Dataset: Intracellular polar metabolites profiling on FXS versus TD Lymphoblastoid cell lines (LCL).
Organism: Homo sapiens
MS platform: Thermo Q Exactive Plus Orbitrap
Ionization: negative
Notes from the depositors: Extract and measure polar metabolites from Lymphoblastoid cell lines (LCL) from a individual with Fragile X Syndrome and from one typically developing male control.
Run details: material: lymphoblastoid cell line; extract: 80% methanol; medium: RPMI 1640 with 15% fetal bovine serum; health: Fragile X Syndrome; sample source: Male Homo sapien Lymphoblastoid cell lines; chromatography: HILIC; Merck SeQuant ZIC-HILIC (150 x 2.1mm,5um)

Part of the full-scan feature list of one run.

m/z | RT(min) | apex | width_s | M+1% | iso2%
199.062 | 11.84 | 4.5e4 | 13 | - | -
199.073 | 11.84 | 4.4e4 | 15 | - | -
149.035 | 11.84 | 4.4e4 | 6 | - | -
191.093 | 11.84 | 4.4e4 | 15 | - | -
213.078 | 11.84 | 4.3e4 | 7 | - | -
154.061 | 11.84 | 4.3e4 | 20 | - | -
176.082 | 11.84 | 4.3e4 | 12 | - | -
167.057 | 11.84 | 4.2e4 | 54 | - | -
203.057 | 11.84 | 4.1e4 | 13 | - | -
137.046 | 11.84 | 4.1e4 | 13 | - | -
240.089 | 11.84 | 4.0e4 | 3 | - | -
230.068 | 11.84 | 3.9e4 | 6 | - | -
126.030 | 11.84 | 3.8e4 | 7 | - | -
153.030 | 11.84 | 3.7e4 | 22 | - | -
543.952 | 11.84 | 2.3e5 | 18 | 27 | -
239.871 | 11.86 | 1.1e5 | 41 | - | -
122.028 | 11.86 | 5.7e4 | 12 | - | -
164.894 | 11.86 | 5.4e4 | 31 | - | -
161.893 | 11.86 | 4.7e4 | 48 | - | -
240.871 | 11.89 | 2.9e5 | 54 | - | -
579.028 | 11.89 | 1.7e5 | 12 | 20 | 6
159.893 | 11.89 | 7.6e4 | 34 | - | -
91.029 | 11.91 | 2.9e5 | 9 | - | -
115.039 | 11.91 | 2.5e5 | 4 | - | -
234.872 | 11.91 | 1.8e5 | 51 | - | -
237.871 | 11.91 | 1.9e5 | 48 | - | -
242.873 | 11.93 | 1.1e5 | 114 | - | -
122.031 | 11.93 | 4.7e4 | 7 | - | -
131.035 | 11.98 | 2.9e5 | 6 | - | -
115.039 | 11.98 | 2.8e5 | 9 | - | -
75.007 | 11.98 | 2.2e5 | 22 | - | -
160.062 | 11.98 | 6.4e4 | 18 | - | -
177.041 | 11.98 | 4.7e4 | 15 | - | -
158.892 | 11.98 | 4.3e4 | 38 | - | -
135.055 | 11.98 | 4.2e4 | 9 | - | -
126.018 | 11.98 | 3.8e4 | 57 | - | -
122.028 | 12.01 | 5.8e4 | 25 | - | -
271.999 | 12.03 | 1.6e5 | 15 | 10 | -
122.031 | 12.03 | 7.2e4 | 4 | - | -
122.019 | 12.08 | 5.9e4 | 15 | - | -
138.066 | 12.10 | 5.3e4 | 6 | - | -
71.012 | 12.13 | 1.5e5 | 7 | - | -
101.059 | 12.15 | 3.0e5 | 102 | 9 | -
122.031 | 12.15 | 5.8e4 | 12 | - | -
122.019 | 12.15 | 5.6e4 | 13 | - | -
91.039 | 12.18 | 2.5e5 | 38 | - | -
75.007 | 12.20 | 2.2e5 | 9 | - | -
91.029 | 12.23 | 3.4e5 | 15 | - | -
98.023 | 12.23 | 3.2e5 | 23 | - | -
115.039 | 12.23 | 2.9e5 | 15 | - | -
150.066 | 12.23 | 2.2e5 | 7 | - | -
136.948 | 12.23 | 1.1e5 | 168 | - | -
228.089 | 12.23 | 9.0e4 | 3 | - | -
225.089 | 12.23 | 8.4e4 | 3 | - | -
162.078 | 12.23 | 6.3e4 | 19 | - | -
177.041 | 12.23 | 6.3e4 | 4 | - | -
204.089 | 12.23 | 5.9e4 | 12 | - | -
148.061 | 12.23 | 4.6e4 | 60 | - | -
218.068 | 12.23 | 4.3e4 | 22 | - | -
151.062 | 12.23 | 4.2e4 | 16 | - | -
226.073 | 12.23 | 4.1e4 | 9 | - | -
237.089 | 12.23 | 4.0e4 | 7 | - | -
93.000 | 12.23 | 4.0e4 | 31 | - | -
240.089 | 12.23 | 3.9e4 | 4 | - | -
219.088 | 12.23 | 3.7e4 | 6 | - | -
176.941 | 12.27 | 9.9e4 | 219 | - | -
122.028 | 12.30 | 5.6e4 | 18 | - | -
156.066 | 12.32 | 3.9e4 | 73 | - | -
131.035 | 12.35 | 3.7e5 | 7 | - | -
121.040 | 12.35 | 3.7e5 | 66 | - | -
91.029 | 12.35 | 3.3e5 | 4 | - | -
162.066 | 12.35 | 1.6e5 | 19 | - | -
172.062 | 12.35 | 1.5e5 | 13 | - | -
93.008 | 12.35 | 1.5e5 | 15 | - | -
146.071 | 12.35 | 1.2e5 | 13 | - | -
214.073 | 12.35 | 1.1e5 | 7 | - | -
184.062 | 12.35 | 1.1e5 | 15 | - | -
190.073 | 12.35 | 9.5e4 | 15 | - | -
138.030 | 12.35 | 9.5e4 | 9 | - | -
216.089 | 12.35 | 9.1e4 | 15 | - | -
150.030 | 12.35 | 9.1e4 | 15 | - | -
138.066 | 12.35 | 9.0e4 | 13 | - | -
116.024 | 12.35 | 9.0e4 | 15 | - | -
133.040 | 12.35 | 8.6e4 | 9 | - | -
188.057 | 12.35 | 8.4e4 | 19 | - | -
191.057 | 12.35 | 7.9e4 | 7 | - | -
178.061 | 12.35 | 7.7e4 | 15 | - | -
120.019 | 12.35 | 7.2e4 | 15 | - | -
210.078 | 12.35 | 7.1e4 | 9 | - | -
196.062 | 12.35 | 6.7e4 | 7 | - | -
158.046 | 12.35 | 6.5e4 | 9 | - | -
213.089 | 12.35 | 6.5e4 | 19 | - | -
205.073 | 12.35 | 6.4e4 | 15 | - | -
200.057 | 12.35 | 6.4e4 | 7 | - | -
174.067 | 12.35 | 6.2e4 | 7 | - | -
147.030 | 12.35 | 5.4e4 | 7 | - | -
241.084 | 12.35 | 5.4e4 | 6 | - | -
176.057 | 12.35 | 5.3e4 | 4 | - | -
183.067 | 12.35 | 5.3e4 | 12 | - | -
108.055 | 12.35 | 5.2e4 | 32 | - | -
119.060 | 12.35 | 5.1e4 | 19 | - | -
158.035 | 12.35 | 5.1e4 | 7 | - | -
96.055 | 12.35 | 5.0e4 | 26 | - | -
161.082 | 12.35 | 4.9e4 | 15 | - | -
203.057 | 12.35 | 4.8e4 | 10 | - | -
230.105 | 12.35 | 4.8e4 | 6 | - | -
156.056 | 12.35 | 4.8e4 | 6 | - | -
153.030 | 12.35 | 4.7e4 | 7 | - | -
211.073 | 12.35 | 4.7e4 | 7 | - | -
122.019 | 12.35 | 4.6e4 | 9 | - | -
164.082 | 12.35 | 4.5e4 | 18 | - | -
203.093 | 12.35 | 4.4e4 | 7 | - | -
232.084 | 12.35 | 4.3e4 | 7 | - | -
135.067 | 12.35 | 4.3e4 | 16 | - | -
191.093 | 12.35 | 4.2e4 | 10 | - | -
199.062 | 12.35 | 4.1e4 | 12 | - | -
169.051 | 12.35 | 4.1e4 | 18 | - | -
199.073 | 12.35 | 4.1e4 | 7 | - | -
162.030 | 12.35 | 4.0e4 | 22 | - | -
89.013 | 12.35 | 4.0e4 | 4 | - | -
132.019 | 12.37 | 4.8e4 | 12 | - | -
135.019 | 12.37 | 4.0e4 | 18 | - | -
126.030 | 12.37 | 3.8e4 | 12 | - | -
183.138 | 12.42 | 4.3e4 | 114 | - | -
91.029 | 12.45 | 2.2e5 | 6 | - | -
80.964 | 12.45 | 2.1e5 | 51 | - | -
122.031 | 12.45 | 5.1e4 | 7 | - | -
216.934 | 12.45 | 5.1e4 | 213 | - | -
122.028 | 12.45 | 5.0e4 | 22 | - | -
115.039 | 12.47 | 2.7e5 | 7 | - | -
75.007 | 12.49 | 2.2e5 | 31 | - | -
98.023 | 12.52 | 3.0e5 | 9 | - | -
91.029 | 12.52 | 2.9e5 | 4 | - | -
82.028 | 12.52 | 2.8e5 | 45 | - | -
94.003 | 12.52 | 6.9e4 | 13 | - | -
161.082 | 12.52 | 6.1e4 | 7 | - | -
122.019 | 12.52 | 5.6e4 | 22 | - | -
137.046 | 12.52 | 5.2e4 | 9 | - | -
131.035 | 12.54 | 2.5e5 | 6 | - | -
165.077 | 12.54 | 5.5e4 | 6 | - | -
178.061 | 12.54 | 4.6e4 | 25 | - | -
197.118 | 12.54 | 4.3e4 | 82 | - | -
191.093 | 12.54 | 3.7e4 | 9 | - | -
115.039 | 12.57 | 2.5e5 | 9 | - | -
240.051 | 12.57 | 1.2e5 | 10 | 19 | -
342.044 | 12.57 | 1.2e5 | 10 | 19 | -
159.527 | 12.57 | 5.8e4 | 12 | - | -
364.027 | 12.57 | 4.6e4 | 10 | 7 | -
440.022 | 12.57 | 3.9e4 | 10 | - | -
88.039 | 12.59 | 2.1e5 | 28 | - | -
419.988 | 12.59 | 6.5e4 | 7 | 18 | -
196.894 | 12.59 | 3.7e4 | 18 | - | -
91.029 | 12.62 | 2.5e5 | 6 | - | -
74.992 | 12.64 | 2.3e5 | 16 | - | -
157.116 | 12.64 | 4.7e4 | 18 | - | -
73.028 | 12.66 | 3.0e5 | 10 | - | -
115.014 | 12.66 | 3.9e4 | 6 | - | -
131.035 | 12.69 | 2.4e5 | 6 | - | -
91.029 | 12.69 | 2.3e5 | 6 | - | -
112.050 | 12.69 | 8.1e4 | 6 | - | -
94.003 | 12.69 | 7.6e4 | 6 | - | -
138.066 | 12.69 | 7.2e4 | 10 | - | -
135.030 | 12.69 | 6.0e4 | 31 | - | -
145.097 | 12.69 | 5.8e4 | 23 | - | -
160.062 | 12.69 | 5.3e4 | 18 | - | -
161.082 | 12.69 | 4.2e4 | 41 | - | -
90.970 | 12.71 | 2.3e5 | 20 | - | -
147.030 | 12.76 | 4.7e4 | 41 | - | -
137.096 | 12.76 | 4.5e4 | 123 | - | -
75.993 | 12.76 | 4.4e4 | 150 | - | -
196.062 | 12.76 | 4.4e4 | 10 | - | -
119.060 | 12.76 | 4.2e4 | 9 | - | -
73.028 | 12.79 | 3.0e5 | 10 | - | -
157.116 | 12.79 | 4.0e4 | 9 | - | -
101.059 | 12.81 | 2.5e5 | 10 | - | -
75.007 | 12.81 | 2.2e5 | 26 | - | -
91.029 | 12.86 | 2.1e5 | 6 | - | -
138.066 | 12.86 | 8.9e4 | 10 | - | -
205.072 | 12.86 | 4.0e4 | 19 | - | -
115.039 | 12.88 | 2.8e5 | 20 | - | -
162.078 | 12.88 | 4.2e4 | 31 | - | -
126.030 | 12.91 | 3.8e4 | 15 | - | -
122.019 | 12.96 | 5.1e4 | 16 | - | -
78.958 | 12.98 | 3.0e5 | 9 | - | -
134.046 | 12.98 | 2.5e5 | 117 | - | -
200.094 | 12.98 | 4.5e4 | 28 | - | -
131.035 | 13.01 | 2.6e5 | 23 | - | -
138.066 | 13.01 | 7.6e4 | 9 | - | -
213.089 | 13.01 | 4.8e4 | 31 | - | -
126.904 | 13.03 | 4.1e4 | 99 | - | -
133.991 | 13.03 | 3.7e4 | 38 | - | -
174.107 | 13.05 | 7.1e4 | 23 | - | -
137.046 | 13.05 | 4.8e4 | 20 | - | -
200.057 | 13.05 | 4.4e4 | 16 | - | -
204.089 | 13.05 | 4.3e4 | 29 | - | -
153.030 | 13.05 | 4.3e4 | 10 | - | -
199.062 | 13.05 | 4.2e4 | 9 | - | -
132.019 | 13.05 | 3.8e4 | 22 | - | -
203.093 | 13.05 | 3.7e4 | 20 | - | -
131.081 | 13.08 | 1.5e5 | 22 | - | -
